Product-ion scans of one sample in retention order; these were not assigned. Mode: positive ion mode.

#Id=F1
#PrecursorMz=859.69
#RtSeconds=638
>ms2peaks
[158.97, 24]
[315.16, 21]
[438.49, 23]
[441.30, 999]
[442.30, 228]
[443.30, 56]
[859.54, 101]

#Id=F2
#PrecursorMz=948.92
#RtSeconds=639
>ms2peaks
[200.95, 80]
[226.95, 147]
[242.92, 103]
[362.92, 139]
[401.93, 122]
[430.91, 179]
[441.30, 999]
[442.30, 94]
[447.90, 85]
[530.54, 97]
[535.24, 89]
[815.51, 92]
[882.91, 80]
[946.59, 114]

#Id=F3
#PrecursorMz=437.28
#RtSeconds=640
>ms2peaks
[98.69, 90]
[144.09, 98]
[145.12, 69]
[184.89, 103]
[204.22, 74]
[300.96, 69]
[320.86, 128]
[371.16, 75]
[398.18, 80]
[406.21, 71]
[420.32, 97]
[434.28, 71]
[437.24, 999]
[437.45, 74]

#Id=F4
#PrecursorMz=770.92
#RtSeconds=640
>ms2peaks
[158.97, 203]
[226.95, 999]
[229.14, 151]
[265.96, 146]
[294.94, 193]
[362.93, 383]
[363.92, 146]
[430.92, 519]
[469.93, 167]
[498.90, 224]
[566.89, 464]
[634.87, 373]
[702.87, 467]
[767.52, 156]

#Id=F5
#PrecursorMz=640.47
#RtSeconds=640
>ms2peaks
[150.01, 203]
[158.96, 234]
[226.95, 585]
[232.98, 284]
[261.13, 230]
[283.26, 324]
[306.90, 243]
[336.93, 279]
[385.09, 212]
[503.11, 216]
[508.55, 239]
[637.38, 216]
[640.41, 999]
[640.58, 270]

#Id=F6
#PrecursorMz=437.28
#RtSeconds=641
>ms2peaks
[177.38, 63]
[184.89, 68]
[186.89, 58]
[223.10, 66]
[226.26, 59]
[226.95, 57]
[242.31, 95]
[252.88, 106]
[371.23, 53]
[419.18, 62]
[435.26, 66]
[437.16, 67]
[437.23, 999]
[437.31, 72]

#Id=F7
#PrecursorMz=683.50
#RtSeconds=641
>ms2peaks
[95.09, 60]
[145.00, 83]
[148.13, 78]
[201.05, 62]
[226.95, 72]
[232.13, 66]
[263.12, 59]
[265.97, 59]
[430.91, 72]
[490.86, 63]
[613.34, 100]
[678.75, 70]
[680.43, 87]
[683.43, 999]

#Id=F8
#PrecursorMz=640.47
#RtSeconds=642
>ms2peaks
[284.27, 377]
[293.22, 170]
[369.18, 173]
[437.88, 173]
[441.30, 279]
[446.82, 166]
[459.27, 166]
[481.26, 166]
[500.86, 162]
[516.34, 158]
[569.30, 230]
[637.43, 188]
[640.41, 999]
[640.51, 170]

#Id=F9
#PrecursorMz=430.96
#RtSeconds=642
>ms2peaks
[133.09, 70]
[158.96, 152]
[159.06, 84]
[191.14, 70]
[226.95, 999]
[227.96, 78]
[294.94, 118]
[312.30, 76]
[320.85, 70]
[331.23, 79]
[362.92, 82]
[428.26, 78]
[429.28, 218]
[429.32, 274]

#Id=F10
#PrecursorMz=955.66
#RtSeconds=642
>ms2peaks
[226.95, 175]
[265.96, 95]
[289.17, 72]
[430.91, 108]
[441.30, 70]
[456.85, 70]
[478.31, 67]
[498.90, 76]
[536.61, 129]
[634.90, 75]
[655.41, 91]
[804.69, 68]
[912.62, 73]
[955.57, 999]

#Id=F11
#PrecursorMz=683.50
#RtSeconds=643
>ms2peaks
[174.08, 66]
[243.12, 56]
[265.95, 71]
[297.82, 58]
[325.14, 66]
[325.17, 71]
[370.20, 58]
[479.09, 66]
[586.48, 66]
[650.95, 58]
[659.92, 59]
[679.50, 97]
[681.40, 67]
[683.43, 999]

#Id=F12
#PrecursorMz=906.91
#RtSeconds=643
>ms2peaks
[158.96, 226]
[226.95, 999]
[362.93, 163]
[396.91, 96]
[420.79, 113]
[497.89, 107]
[566.89, 202]
[634.87, 193]
[702.85, 221]
[702.90, 115]
[902.52, 115]
[903.57, 330]
[904.33, 100]
[904.57, 178]

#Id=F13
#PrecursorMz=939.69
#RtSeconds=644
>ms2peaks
[158.96, 15]
[226.95, 52]
[362.93, 24]
[430.91, 19]
[441.29, 18]
[522.60, 183]
[523.60, 53]
[524.60, 19]
[566.89, 13]
[661.41, 15]
[673.90, 13]
[770.86, 20]
[935.65, 14]
[939.60, 999]

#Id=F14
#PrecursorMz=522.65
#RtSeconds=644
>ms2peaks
[231.09, 20]
[252.88, 35]
[270.32, 28]
[339.16, 21]
[390.85, 21]
[434.65, 27]
[441.30, 39]
[442.30, 29]
[444.31, 20]
[455.30, 20]
[459.92, 21]
[489.70, 19]
[522.60, 999]
[522.68, 30]

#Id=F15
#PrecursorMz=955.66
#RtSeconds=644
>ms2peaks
[165.02, 119]
[174.94, 82]
[226.95, 211]
[253.87, 82]
[294.94, 93]
[362.93, 102]
[427.28, 104]
[441.30, 104]
[522.60, 161]
[523.59, 91]
[643.48, 87]
[754.71, 93]
[903.74, 95]
[955.57, 999]

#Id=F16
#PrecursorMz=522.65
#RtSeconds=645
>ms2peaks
[108.08, 22]
[184.89, 37]
[252.88, 21]
[388.85, 35]
[441.30, 28]
[455.27, 19]
[455.31, 30]
[519.30, 20]
[520.34, 30]
[520.53, 20]
[522.32, 18]
[522.52, 23]
[522.60, 999]
[522.82, 21]

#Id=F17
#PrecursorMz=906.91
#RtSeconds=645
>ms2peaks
[158.96, 158]
[226.95, 999]
[228.96, 131]
[294.94, 220]
[362.93, 293]
[430.91, 226]
[494.56, 113]
[498.91, 144]
[566.89, 188]
[634.87, 259]
[677.77, 113]
[770.85, 186]
[903.56, 216]
[904.57, 237]

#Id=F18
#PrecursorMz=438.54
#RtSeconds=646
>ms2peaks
[134.95, 16]
[164.00, 13]
[185.89, 13]
[202.92, 16]
[215.26, 22]
[265.95, 13]
[315.16, 26]
[346.79, 13]
[369.15, 14]
[407.18, 15]
[435.25, 14]
[438.23, 54]
[438.29, 26]
[438.50, 999]

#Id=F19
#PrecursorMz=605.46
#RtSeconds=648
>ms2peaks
[158.97, 166]
[197.09, 80]
[199.00, 85]
[200.95, 116]
[225.07, 214]
[282.31, 72]
[285.10, 76]
[377.18, 73]
[422.80, 67]
[475.32, 69]
[494.27, 132]
[602.33, 69]
[603.36, 80]
[605.40, 999]

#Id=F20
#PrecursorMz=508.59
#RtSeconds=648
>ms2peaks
[226.95, 162]
[256.26, 110]
[284.30, 67]
[296.32, 78]
[371.16, 104]
[421.22, 95]
[441.30, 370]
[442.30, 119]
[505.31, 92]
[505.52, 72]
[508.21, 77]
[508.33, 430]
[508.54, 999]
[508.61, 72]

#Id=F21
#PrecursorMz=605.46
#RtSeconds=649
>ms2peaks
[173.08, 47]
[179.07, 68]
[225.08, 59]
[226.95, 64]
[265.96, 76]
[404.91, 62]
[430.92, 64]
[433.25, 55]
[469.93, 82]
[470.92, 51]
[493.27, 56]
[602.54, 45]
[603.42, 64]
[605.40, 999]

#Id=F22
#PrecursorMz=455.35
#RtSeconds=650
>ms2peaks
[175.02, 128]
[184.89, 210]
[226.95, 88]
[241.26, 90]
[254.28, 94]
[305.17, 94]
[377.27, 96]
[419.76, 96]
[452.79, 94]
[453.23, 180]
[453.28, 135]
[455.31, 999]
[455.44, 88]
[455.50, 180]

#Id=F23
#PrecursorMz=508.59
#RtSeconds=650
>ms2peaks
[254.64, 74]
[260.90, 86]
[284.29, 99]
[306.89, 78]
[372.92, 63]
[382.40, 59]
[412.11, 65]
[421.22, 95]
[438.24, 91]
[441.29, 194]
[442.30, 70]
[485.99, 70]
[508.33, 107]
[508.55, 999]

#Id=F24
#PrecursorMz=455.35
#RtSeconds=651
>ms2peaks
[119.02, 35]
[175.02, 38]
[214.21, 35]
[218.92, 52]
[226.26, 57]
[289.09, 61]
[321.87, 41]
[370.92, 35]
[385.19, 34]
[413.27, 93]
[453.30, 70]
[453.33, 40]
[455.31, 999]
[455.50, 83]

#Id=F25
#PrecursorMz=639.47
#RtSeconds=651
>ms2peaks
[55.59, 83]
[158.97, 84]
[197.97, 67]
[227.96, 60]
[268.99, 67]
[294.95, 62]
[311.29, 74]
[431.91, 62]
[433.99, 74]
[507.80, 67]
[569.31, 83]
[570.31, 93]
[571.31, 63]
[639.41, 999]

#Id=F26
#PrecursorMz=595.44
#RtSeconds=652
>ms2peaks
[133.00, 104]
[161.06, 85]
[162.94, 122]
[184.88, 209]
[226.95, 207]
[252.87, 133]
[297.33, 91]
[388.84, 180]
[430.14, 104]
[439.81, 85]
[458.84, 141]
[525.28, 155]
[593.37, 143]
[595.38, 999]

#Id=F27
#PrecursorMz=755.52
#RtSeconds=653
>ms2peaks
[226.95, 39]
[449.16, 35]
[523.22, 39]
[632.43, 39]
[695.34, 105]
[696.35, 71]
[709.38, 55]
[710.38, 510]
[711.38, 999]
[712.38, 699]
[713.39, 138]
[752.41, 40]
[753.40, 33]
[755.45, 56]

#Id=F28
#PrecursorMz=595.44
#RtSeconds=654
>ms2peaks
[184.89, 93]
[226.95, 121]
[243.12, 82]
[320.87, 96]
[362.93, 113]
[456.84, 116]
[482.77, 89]
[525.29, 148]
[547.27, 78]
[593.36, 88]
[593.45, 121]
[595.24, 80]
[595.38, 999]
[595.46, 126]

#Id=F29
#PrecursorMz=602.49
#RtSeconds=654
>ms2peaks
[158.96, 347]
[179.07, 387]
[207.07, 276]
[225.08, 431]
[226.95, 181]
[281.14, 213]
[378.19, 229]
[433.25, 208]
[469.92, 231]
[491.31, 205]
[493.28, 221]
[545.38, 273]
[600.42, 252]
[602.44, 999]

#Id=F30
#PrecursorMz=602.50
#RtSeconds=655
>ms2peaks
[158.97, 284]
[173.08, 303]
[225.08, 431]
[226.95, 290]
[265.96, 256]
[281.13, 209]
[337.20, 190]
[362.93, 197]
[401.94, 290]
[434.25, 269]
[469.92, 297]
[488.29, 194]
[600.42, 546]
[602.44, 999]

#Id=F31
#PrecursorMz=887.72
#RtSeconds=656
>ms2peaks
[135.01, 92]
[226.95, 376]
[344.97, 101]
[422.89, 100]
[430.91, 215]
[441.29, 129]
[454.50, 179]
[455.31, 999]
[456.32, 398]
[457.32, 98]
[472.29, 127]
[498.96, 94]
[885.74, 96]
[887.66, 110]

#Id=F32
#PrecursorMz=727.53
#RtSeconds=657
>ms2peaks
[151.04, 79]
[158.96, 186]
[226.95, 212]
[252.88, 146]
[267.00, 79]
[318.86, 87]
[320.87, 128]
[349.21, 90]
[362.92, 90]
[592.81, 133]
[725.37, 95]
[725.59, 95]
[725.82, 83]
[727.46, 999]

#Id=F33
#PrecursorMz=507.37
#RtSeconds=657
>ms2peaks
[187.06, 234]
[414.79, 202]
[433.27, 202]
[437.23, 634]
[438.23, 317]
[441.29, 904]
[474.31, 242]
[503.35, 210]
[504.52, 246]
[505.25, 258]
[505.39, 210]
[505.52, 246]
[507.33, 999]
[507.56, 491]

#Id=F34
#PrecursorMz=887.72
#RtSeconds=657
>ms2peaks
[226.95, 367]
[252.18, 93]
[265.96, 187]
[306.89, 91]
[362.93, 102]
[455.24, 94]
[455.31, 999]
[456.31, 436]
[457.32, 200]
[494.57, 96]
[522.60, 91]
[566.88, 116]
[723.64, 100]
[885.51, 129]

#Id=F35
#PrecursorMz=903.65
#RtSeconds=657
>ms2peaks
[158.97, 102]
[221.09, 102]
[226.95, 999]
[255.23, 108]
[265.96, 195]
[294.94, 128]
[362.93, 151]
[390.98, 106]
[430.91, 118]
[634.88, 104]
[702.87, 146]
[899.61, 108]
[901.54, 112]
[903.57, 289]

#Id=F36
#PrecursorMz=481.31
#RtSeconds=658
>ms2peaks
[95.08, 100]
[187.07, 89]
[188.10, 87]
[315.16, 149]
[371.23, 82]
[375.41, 105]
[411.08, 94]
[441.30, 554]
[442.30, 151]
[463.79, 82]
[478.26, 80]
[479.27, 87]
[481.26, 999]
[481.56, 296]

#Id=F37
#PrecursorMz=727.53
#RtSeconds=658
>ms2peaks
[184.89, 133]
[226.95, 148]
[252.88, 135]
[271.08, 78]
[307.19, 82]
[313.13, 76]
[320.86, 113]
[346.22, 75]
[524.83, 116]
[672.59, 78]
[685.43, 101]
[687.45, 91]
[723.51, 98]
[727.46, 999]

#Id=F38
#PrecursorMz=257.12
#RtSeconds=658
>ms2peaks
[136.07, 64]
[143.09, 61]
[149.72, 74]
[157.09, 66]
[159.14, 58]
[212.21, 81]
[229.12, 72]
[239.15, 111]
[240.26, 75]
[256.88, 70]
[257.10, 999]
[257.14, 55]
[257.18, 55]
[257.30, 55]

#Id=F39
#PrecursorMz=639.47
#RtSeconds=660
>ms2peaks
[226.95, 151]
[228.96, 55]
[265.96, 56]
[265.97, 55]
[351.14, 57]
[375.20, 57]
[566.72, 61]
[569.32, 151]
[570.31, 55]
[591.27, 55]
[636.38, 57]
[636.46, 74]
[637.44, 63]
[639.41, 999]

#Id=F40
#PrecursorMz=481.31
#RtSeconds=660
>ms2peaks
[122.10, 55]
[149.03, 72]
[166.09, 64]
[188.10, 50]
[217.10, 66]
[257.13, 50]
[374.37, 51]
[439.29, 54]
[441.30, 349]
[442.30, 69]
[477.32, 61]
[478.79, 61]
[481.26, 999]
[481.55, 164]

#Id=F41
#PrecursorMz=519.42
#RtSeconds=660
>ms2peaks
[226.96, 44]
[238.90, 44]
[270.32, 113]
[295.11, 47]
[397.63, 46]
[407.24, 75]
[455.31, 91]
[459.01, 44]
[477.36, 52]
[485.79, 50]
[503.31, 46]
[517.37, 154]
[519.31, 76]
[519.36, 999]

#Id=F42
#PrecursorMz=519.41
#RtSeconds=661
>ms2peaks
[181.05, 30]
[381.19, 31]
[407.24, 67]
[441.30, 48]
[449.16, 32]
[455.32, 67]
[486.29, 36]
[516.39, 32]
[517.22, 51]
[517.37, 72]
[517.54, 38]
[519.31, 57]
[519.36, 999]
[519.47, 49]

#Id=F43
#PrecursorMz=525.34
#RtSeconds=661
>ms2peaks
[184.89, 95]
[271.32, 39]
[282.31, 37]
[303.21, 40]
[438.17, 41]
[455.31, 85]
[456.32, 67]
[509.77, 45]
[521.98, 43]
[522.60, 999]
[523.60, 770]
[525.29, 514]
[525.39, 43]
[525.60, 81]

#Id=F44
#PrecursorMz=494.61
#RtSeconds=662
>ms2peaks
[158.96, 33]
[184.88, 21]
[196.69, 22]
[199.06, 40]
[226.95, 149]
[255.12, 24]
[294.94, 29]
[362.92, 30]
[413.18, 23]
[455.31, 159]
[456.32, 52]
[492.94, 26]
[494.32, 29]
[494.57, 999]

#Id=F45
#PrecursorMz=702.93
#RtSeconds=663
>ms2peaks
[158.96, 357]
[226.95, 480]
[275.15, 120]
[321.16, 99]
[345.16, 174]
[362.93, 209]
[430.91, 999]
[431.92, 110]
[498.90, 236]
[528.33, 135]
[566.89, 117]
[640.45, 164]
[700.48, 673]
[701.39, 274]

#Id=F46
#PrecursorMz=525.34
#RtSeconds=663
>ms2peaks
[184.89, 69]
[230.92, 36]
[252.88, 42]
[270.31, 40]
[362.95, 42]
[388.85, 44]
[455.31, 145]
[456.32, 66]
[522.38, 40]
[522.59, 999]
[523.60, 472]
[525.29, 296]
[525.44, 49]
[525.61, 50]

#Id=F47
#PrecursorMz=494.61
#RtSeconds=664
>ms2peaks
[158.96, 30]
[181.05, 24]
[199.06, 18]
[226.95, 106]
[270.31, 29]
[362.93, 60]
[455.31, 159]
[456.32, 41]
[457.32, 17]
[463.27, 16]
[491.29, 21]
[492.29, 17]
[492.55, 16]
[494.57, 999]

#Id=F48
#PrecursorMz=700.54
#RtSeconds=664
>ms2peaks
[158.96, 352]
[226.95, 798]
[228.14, 159]
[320.15, 273]
[362.93, 342]
[416.20, 157]
[430.91, 706]
[498.90, 290]
[528.33, 207]
[566.90, 201]
[588.36, 181]
[640.45, 316]
[641.46, 149]
[700.47, 999]

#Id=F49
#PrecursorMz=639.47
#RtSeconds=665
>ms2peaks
[158.96, 52]
[159.96, 54]
[181.09, 59]
[226.95, 156]
[253.08, 72]
[268.30, 60]
[283.26, 107]
[435.87, 57]
[513.29, 59]
[569.32, 170]
[631.03, 57]
[637.45, 58]
[639.31, 78]
[639.41, 999]

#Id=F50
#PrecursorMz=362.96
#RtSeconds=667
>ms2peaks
[66.66, 95]
[111.87, 124]
[158.96, 660]
[159.96, 91]
[226.95, 999]
[227.95, 83]
[252.88, 173]
[286.19, 102]
[286.31, 102]
[295.97, 83]
[305.15, 85]
[319.14, 110]
[361.14, 205]
[363.16, 469]

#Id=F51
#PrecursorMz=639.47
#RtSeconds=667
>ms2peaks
[162.10, 58]
[165.01, 74]
[209.03, 60]
[221.15, 60]
[226.95, 61]
[283.26, 84]
[370.00, 59]
[401.94, 71]
[520.58, 60]
[569.31, 187]
[637.34, 79]
[637.50, 72]
[637.55, 59]
[639.41, 999]

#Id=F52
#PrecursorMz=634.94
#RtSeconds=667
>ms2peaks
[158.96, 352]
[214.25, 102]
[226.95, 999]
[227.95, 158]
[265.96, 117]
[294.94, 145]
[362.93, 600]
[430.91, 422]
[431.92, 123]
[447.29, 96]
[498.90, 180]
[569.32, 139]
[631.41, 129]
[633.41, 207]

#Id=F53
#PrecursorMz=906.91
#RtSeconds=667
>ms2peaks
[158.96, 158]
[226.95, 999]
[227.95, 97]
[283.26, 128]
[294.94, 99]
[311.29, 112]
[362.93, 459]
[430.92, 223]
[634.88, 122]
[702.86, 229]
[702.91, 103]
[770.85, 142]
[903.58, 198]
[904.55, 234]

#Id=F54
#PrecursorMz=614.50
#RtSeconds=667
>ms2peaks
[158.96, 95]
[209.04, 93]
[252.88, 93]
[390.20, 225]
[430.92, 90]
[446.26, 86]
[502.31, 382]
[503.32, 107]
[547.84, 93]
[611.33, 98]
[611.44, 93]
[612.34, 98]
[614.36, 137]
[614.44, 999]

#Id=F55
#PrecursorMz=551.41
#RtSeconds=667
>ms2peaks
[130.16, 84]
[155.07, 86]
[298.48, 79]
[314.24, 93]
[345.03, 82]
[481.26, 223]
[482.26, 93]
[508.78, 82]
[509.56, 79]
[548.58, 81]
[548.89, 95]
[549.46, 81]
[551.35, 999]
[551.62, 230]

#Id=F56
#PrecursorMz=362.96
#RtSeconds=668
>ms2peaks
[149.02, 79]
[158.96, 921]
[159.97, 174]
[184.89, 97]
[226.95, 999]
[227.01, 105]
[227.96, 151]
[289.08, 81]
[361.15, 306]
[362.70, 112]
[363.01, 97]
[363.16, 331]
[363.24, 87]
[363.28, 89]

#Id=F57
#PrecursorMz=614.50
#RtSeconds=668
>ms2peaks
[108.08, 75]
[224.08, 84]
[270.98, 80]
[310.32, 75]
[318.88, 86]
[362.94, 103]
[372.18, 84]
[390.19, 234]
[411.09, 86]
[502.31, 195]
[503.32, 99]
[558.37, 77]
[614.34, 402]
[614.44, 999]

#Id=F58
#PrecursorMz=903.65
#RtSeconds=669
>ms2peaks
[158.96, 149]
[226.95, 999]
[265.96, 128]
[294.94, 133]
[355.06, 141]
[362.93, 271]
[363.93, 153]
[430.92, 188]
[469.32, 175]
[498.89, 175]
[566.89, 175]
[702.86, 157]
[838.83, 139]
[903.57, 512]

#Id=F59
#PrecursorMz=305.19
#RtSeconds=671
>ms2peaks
[132.98, 27]
[179.10, 28]
[223.14, 32]
[288.10, 32]
[303.10, 57]
[305.16, 999]
[305.31, 47]

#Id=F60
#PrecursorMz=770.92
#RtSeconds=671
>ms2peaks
[106.96, 115]
[158.96, 158]
[165.02, 115]
[191.11, 110]
[226.95, 999]
[233.09, 117]
[284.21, 117]
[294.94, 183]
[362.93, 492]
[430.91, 478]
[498.90, 467]
[566.89, 250]
[634.88, 334]
[645.37, 120]

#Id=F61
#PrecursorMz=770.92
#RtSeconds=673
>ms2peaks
[122.09, 212]
[158.96, 285]
[226.95, 999]
[227.96, 184]
[294.94, 174]
[338.16, 146]
[362.93, 323]
[430.91, 519]
[498.91, 455]
[566.89, 193]
[567.89, 186]
[634.87, 238]
[702.86, 137]
[768.70, 141]

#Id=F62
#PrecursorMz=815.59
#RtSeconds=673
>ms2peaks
[144.08, 83]
[150.13, 82]
[154.97, 85]
[226.95, 247]
[265.97, 92]
[300.99, 92]
[382.96, 83]
[430.91, 126]
[436.09, 83]
[709.39, 105]
[749.55, 90]
[812.72, 89]
[812.98, 85]
[815.52, 999]

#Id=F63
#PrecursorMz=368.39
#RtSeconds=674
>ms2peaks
[115.96, 46]
[144.10, 49]
[282.32, 639]
[283.32, 147]
[284.32, 102]
[308.33, 105]
[320.87, 50]
[325.82, 47]
[326.34, 449]
[327.22, 48]
[327.35, 99]
[345.47, 53]
[368.35, 999]
[368.42, 278]

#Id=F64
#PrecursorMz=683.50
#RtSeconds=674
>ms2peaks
[136.11, 85]
[151.08, 87]
[151.15, 90]
[158.96, 79]
[226.96, 212]
[243.96, 103]
[253.08, 76]
[309.12, 94]
[340.86, 90]
[342.87, 81]
[362.92, 76]
[613.34, 133]
[683.44, 999]
[683.50, 115]

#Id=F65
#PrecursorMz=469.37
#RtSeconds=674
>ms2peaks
[172.12, 73]
[197.98, 86]
[201.13, 81]
[210.62, 100]
[226.95, 159]
[251.00, 73]
[264.94, 91]
[264.99, 73]
[265.12, 86]
[265.96, 539]
[425.22, 90]
[466.53, 109]
[467.18, 82]
[469.33, 999]

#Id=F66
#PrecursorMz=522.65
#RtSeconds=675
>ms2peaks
[98.99, 21]
[184.89, 45]
[226.95, 31]
[268.31, 32]
[270.32, 70]
[320.86, 33]
[388.85, 44]
[455.31, 51]
[480.51, 22]
[482.53, 21]
[519.40, 23]
[519.57, 27]
[522.30, 46]
[522.60, 999]

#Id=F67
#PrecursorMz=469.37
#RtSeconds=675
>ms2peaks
[74.78, 87]
[129.99, 100]
[133.08, 85]
[151.03, 100]
[185.11, 98]
[226.95, 126]
[265.96, 231]
[275.11, 92]
[352.54, 100]
[427.29, 142]
[467.54, 170]
[467.80, 102]
[469.33, 999]
[469.38, 283]

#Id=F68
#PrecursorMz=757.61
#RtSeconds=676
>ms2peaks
[55.87, 94]
[226.95, 245]
[265.96, 115]
[350.84, 102]
[409.19, 94]
[450.93, 111]
[556.86, 135]
[712.38, 261]
[713.38, 193]
[727.50, 100]
[754.67, 125]
[755.46, 362]
[755.81, 135]
[757.54, 999]

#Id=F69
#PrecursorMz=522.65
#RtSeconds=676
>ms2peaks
[131.07, 18]
[164.91, 20]
[184.88, 22]
[320.85, 27]
[388.86, 23]
[388.95, 20]
[394.22, 20]
[455.32, 50]
[456.32, 35]
[456.83, 18]
[503.31, 20]
[520.56, 18]
[522.29, 31]
[522.60, 999]

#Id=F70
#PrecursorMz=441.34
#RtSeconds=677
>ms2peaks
[258.50, 46]
[373.28, 48]
[375.25, 53]
[376.32, 44]
[396.32, 46]
[401.28, 44]
[438.24, 152]
[438.34, 44]
[438.46, 68]
[438.50, 575]
[439.29, 66]
[439.51, 640]
[439.58, 55]
[441.30, 999]

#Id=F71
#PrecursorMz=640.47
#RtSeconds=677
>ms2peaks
[122.10, 186]
[158.96, 264]
[209.04, 261]
[218.06, 165]
[226.95, 168]
[232.98, 168]
[265.97, 158]
[283.26, 220]
[292.12, 161]
[294.94, 155]
[467.33, 158]
[569.31, 409]
[638.40, 223]
[640.41, 999]

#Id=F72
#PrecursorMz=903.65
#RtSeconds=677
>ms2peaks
[158.97, 151]
[226.95, 999]
[362.92, 279]
[406.77, 107]
[430.91, 134]
[455.32, 124]
[459.25, 124]
[498.91, 115]
[592.85, 121]
[634.88, 177]
[702.87, 243]
[767.81, 124]
[770.84, 121]
[903.56, 339]

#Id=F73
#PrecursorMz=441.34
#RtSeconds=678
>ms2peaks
[215.26, 26]
[237.98, 26]
[265.96, 35]
[359.99, 26]
[371.16, 49]
[395.55, 29]
[425.40, 28]
[438.24, 84]
[438.50, 480]
[439.24, 44]
[439.50, 420]
[439.77, 27]
[441.30, 999]
[441.51, 36]

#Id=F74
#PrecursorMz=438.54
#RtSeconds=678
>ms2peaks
[132.15, 46]
[159.08, 45]
[183.21, 38]
[185.16, 38]
[200.20, 42]
[214.25, 52]
[301.00, 41]
[315.18, 40]
[322.86, 38]
[371.16, 58]
[435.35, 37]
[438.24, 196]
[438.40, 41]
[438.50, 999]

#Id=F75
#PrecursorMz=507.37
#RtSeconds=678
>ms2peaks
[197.98, 93]
[226.25, 86]
[243.94, 109]
[285.31, 98]
[437.18, 91]
[437.24, 180]
[459.22, 88]
[469.33, 207]
[470.33, 98]
[504.35, 97]
[504.52, 125]
[505.27, 88]
[505.50, 143]
[507.32, 999]

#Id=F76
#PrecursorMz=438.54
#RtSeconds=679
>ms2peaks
[106.95, 31]
[177.11, 32]
[185.89, 33]
[215.08, 33]
[236.99, 42]
[281.76, 36]
[293.00, 31]
[350.12, 36]
[371.16, 50]
[372.17, 51]
[409.63, 37]
[436.30, 38]
[438.24, 264]
[438.50, 999]

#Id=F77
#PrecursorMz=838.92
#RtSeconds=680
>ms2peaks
[158.96, 125]
[226.95, 999]
[252.89, 102]
[265.96, 203]
[362.92, 196]
[430.91, 377]
[566.89, 287]
[606.45, 101]
[632.90, 102]
[634.88, 102]
[702.86, 239]
[703.88, 151]
[770.84, 147]
[838.82, 116]

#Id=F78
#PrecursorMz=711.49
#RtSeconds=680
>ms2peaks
[99.04, 309]
[159.97, 291]
[174.08, 297]
[193.12, 321]
[226.95, 715]
[227.20, 260]
[232.98, 285]
[291.21, 279]
[325.06, 285]
[445.30, 266]
[587.49, 363]
[640.40, 315]
[709.47, 369]
[711.42, 999]

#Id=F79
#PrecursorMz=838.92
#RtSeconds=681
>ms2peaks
[158.96, 140]
[226.95, 999]
[265.96, 117]
[291.19, 123]
[362.93, 172]
[430.92, 287]
[459.11, 95]
[498.90, 144]
[537.90, 98]
[566.89, 390]
[634.87, 183]
[702.86, 207]
[835.46, 104]
[838.59, 127]

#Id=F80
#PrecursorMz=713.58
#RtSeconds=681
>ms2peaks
[91.46, 74]
[226.95, 204]
[283.26, 93]
[359.88, 76]
[369.06, 113]
[486.00, 86]
[507.08, 86]
[538.38, 76]
[548.62, 77]
[637.40, 77]
[711.43, 504]
[713.41, 239]
[713.52, 999]
[713.94, 111]

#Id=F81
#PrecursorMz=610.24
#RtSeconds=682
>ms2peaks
[167.05, 200]
[221.08, 280]
[239.09, 169]
[270.98, 137]
[281.05, 223]
[283.05, 135]
[299.06, 181]
[355.07, 999]
[356.07, 360]
[357.07, 299]
[358.07, 142]
[415.04, 159]
[608.67, 264]
[610.18, 849]

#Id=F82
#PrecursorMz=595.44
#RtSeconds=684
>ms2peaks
[224.07, 45]
[225.05, 54]
[226.95, 126]
[323.87, 48]
[325.06, 49]
[362.93, 61]
[441.27, 54]
[469.24, 59]
[525.29, 173]
[526.28, 71]
[547.26, 49]
[593.37, 58]
[595.38, 999]
[595.65, 54]

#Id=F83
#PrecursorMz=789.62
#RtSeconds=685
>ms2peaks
[226.95, 529]
[226.99, 128]
[233.08, 123]
[279.09, 406]
[297.09, 121]
[447.90, 162]
[488.89, 113]
[515.89, 134]
[729.53, 183]
[730.53, 123]
[786.69, 113]
[787.54, 151]
[787.58, 187]
[789.54, 999]

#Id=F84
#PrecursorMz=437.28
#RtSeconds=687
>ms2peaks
[158.16, 58]
[159.06, 49]
[200.98, 51]
[226.95, 51]
[242.28, 49]
[253.12, 48]
[320.86, 159]
[369.08, 49]
[371.17, 62]
[393.37, 50]
[435.13, 54]
[435.21, 50]
[435.29, 118]
[437.24, 999]

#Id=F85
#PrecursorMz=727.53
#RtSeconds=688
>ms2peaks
[158.96, 60]
[165.02, 83]
[226.95, 126]
[241.11, 61]
[257.13, 64]
[320.85, 102]
[362.92, 61]
[421.90, 69]
[437.20, 65]
[456.84, 60]
[663.47, 61]
[685.43, 89]
[698.99, 65]
[727.46, 999]

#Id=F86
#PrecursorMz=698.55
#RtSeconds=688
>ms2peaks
[158.96, 272]
[217.08, 104]
[226.95, 999]
[227.95, 126]
[270.97, 110]
[362.92, 224]
[430.92, 328]
[498.91, 200]
[559.84, 100]
[566.89, 334]
[591.36, 138]
[696.65, 100]
[698.49, 244]
[698.63, 116]

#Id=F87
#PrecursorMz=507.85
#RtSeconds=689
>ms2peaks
[155.07, 416]
[213.00, 440]
[216.92, 424]
[282.31, 392]
[383.20, 463]
[397.23, 575]
[415.67, 440]
[437.23, 999]
[441.29, 623]
[470.34, 639]
[506.32, 799]
[507.49, 416]
[507.54, 400]
[507.80, 559]

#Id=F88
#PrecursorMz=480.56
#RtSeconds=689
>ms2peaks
[155.15, 18]
[169.04, 18]
[209.04, 20]
[210.11, 18]
[228.23, 50]
[256.27, 44]
[257.26, 25]
[284.29, 32]
[441.30, 72]
[442.30, 38]
[477.30, 45]
[478.17, 19]
[478.27, 22]
[480.51, 999]

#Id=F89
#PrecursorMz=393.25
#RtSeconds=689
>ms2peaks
[120.99, 52]
[129.99, 56]
[149.02, 67]
[158.96, 102]
[226.95, 125]
[255.06, 71]
[255.67, 55]
[315.58, 54]
[329.24, 49]
[362.70, 60]
[377.19, 66]
[391.15, 49]
[391.20, 124]
[393.21, 999]

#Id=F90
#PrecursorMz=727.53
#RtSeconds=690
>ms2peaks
[135.00, 85]
[197.97, 97]
[284.82, 115]
[293.09, 80]
[298.92, 87]
[362.94, 84]
[391.91, 82]
[391.94, 92]
[498.91, 85]
[527.88, 92]
[592.81, 124]
[685.43, 102]
[727.46, 999]
[727.72, 94]

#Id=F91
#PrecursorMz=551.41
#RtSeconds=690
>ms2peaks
[130.17, 112]
[247.35, 98]
[257.27, 96]
[265.97, 110]
[268.30, 139]
[271.16, 98]
[272.11, 102]
[309.14, 92]
[418.94, 110]
[481.26, 247]
[492.55, 112]
[548.58, 139]
[551.35, 999]
[551.63, 127]

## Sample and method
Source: Cyanobacteria
Mass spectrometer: maXis
Preparation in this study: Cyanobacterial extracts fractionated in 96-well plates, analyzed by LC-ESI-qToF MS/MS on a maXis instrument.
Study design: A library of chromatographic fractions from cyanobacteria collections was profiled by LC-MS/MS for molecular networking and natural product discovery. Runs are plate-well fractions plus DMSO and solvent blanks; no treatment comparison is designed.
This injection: method: LC-ESI-qToF MS/MS, maXis
Title: Cyanobacteria
Accession: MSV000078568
